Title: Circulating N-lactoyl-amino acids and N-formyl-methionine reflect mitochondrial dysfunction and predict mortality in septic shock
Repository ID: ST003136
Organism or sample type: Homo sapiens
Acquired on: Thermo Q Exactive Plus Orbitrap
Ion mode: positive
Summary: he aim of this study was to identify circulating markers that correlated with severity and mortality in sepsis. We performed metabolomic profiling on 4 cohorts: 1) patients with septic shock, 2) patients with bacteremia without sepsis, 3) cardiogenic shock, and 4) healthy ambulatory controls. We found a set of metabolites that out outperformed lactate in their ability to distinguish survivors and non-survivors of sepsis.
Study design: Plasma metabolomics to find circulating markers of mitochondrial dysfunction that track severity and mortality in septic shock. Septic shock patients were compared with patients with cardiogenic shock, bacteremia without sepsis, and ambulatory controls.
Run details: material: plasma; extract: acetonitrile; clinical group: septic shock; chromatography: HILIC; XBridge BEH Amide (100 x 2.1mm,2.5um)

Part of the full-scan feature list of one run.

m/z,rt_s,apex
143.082,323,1.7e7
181.037,324,9.7e6
179.982,325,3.7e6
267.111,326,2.3e6
137.944,328,6.1e6
316.920,328,2.3e6
136.940,329,3.0e8
234.917,329,1.4e8
332.894,329,1.1e8
430.871,329,2.2e7
528.848,329,1.7e7
290.884,329,1.4e7
626.825,329,1.2e7
372.829,329,7.5e6
336.890,329,3.4e6
470.806,329,3.4e6
724.802,329,3.1e6
192.907,329,3.0e6
666.760,329,2.6e6
238.913,329,2.2e6
176.875,330,6.7e7
94.930,331,3.0e7
170.975,331,6.9e6
119.925,331,3.1e6
658.861,331,2.6e6
168.977,332,5.0e7
165.967,332,3.1e7
93.065,332,1.5e7
364.931,332,1.1e7
266.954,332,9.4e6
90.055,332,8.6e6
361.921,332,7.2e6
263.944,332,5.6e6
462.908,332,3.0e6
560.885,332,2.9e6
295.980,332,2.4e6
170.033,335,1.3e7
132.077,335,1.1e7
207.989,335,7.8e6
173.052,335,6.2e6
137.944,335,5.0e6
135.096,335,4.7e6
246.004,335,4.0e6
211.007,335,3.6e6
170.092,335,2.6e6
208.048,335,2.4e6
96.928,336,5.0e6
114.032,337,9.5e7
189.100,337,5.6e6
209.125,339,9.1e7
76.076,339,4.2e7
200.068,339,2.5e7
140.995,339,4.2e6
171.169,342,2.0e8
162.113,342,7.9e7
151.144,342,5.0e7
76.076,342,4.5e7
120.066,342,5.6e6
165.131,342,3.8e6
153.158,343,2.0e7
129.066,343,1.4e7
218.943,343,6.9e6
265.112,344,2.6e8
144.928,344,1.8e7
202.969,344,1.8e7
144.048,344,1.8e7
120.966,344,1.3e7
98.058,344,1.3e7
191.114,344,9.1e6
242.962,344,6.5e6
308.933,344,6.0e6
173.030,344,3.8e6
123.075,344,3.7e6
78.956,344,3.0e6
390.937,344,2.7e6
184.095,344,2.6e6
164.029,344,2.3e6
284.972,345,4.2e7
366.975,345,1.3e7
193.151,345,7.5e6
530.981,345,3.5e6
175.140,345,2.8e6
122.010,346,1.3e7
284.009,346,9.0e6
286.016,346,7.4e6
448.015,346,2.7e6
366.012,346,2.4e6
450.022,346,2.2e6
104.992,347,3.5e8
679.014,350,2.1e7
761.017,350,1.2e7
843.020,350,7.4e6
608.991,350,5.2e6
649.993,350,4.5e6
731.996,350,2.7e6
186.988,350,2.3e6
433.005,351,1.1e8
515.008,351,6.6e7
597.011,351,3.6e7
146.019,351,1.3e7
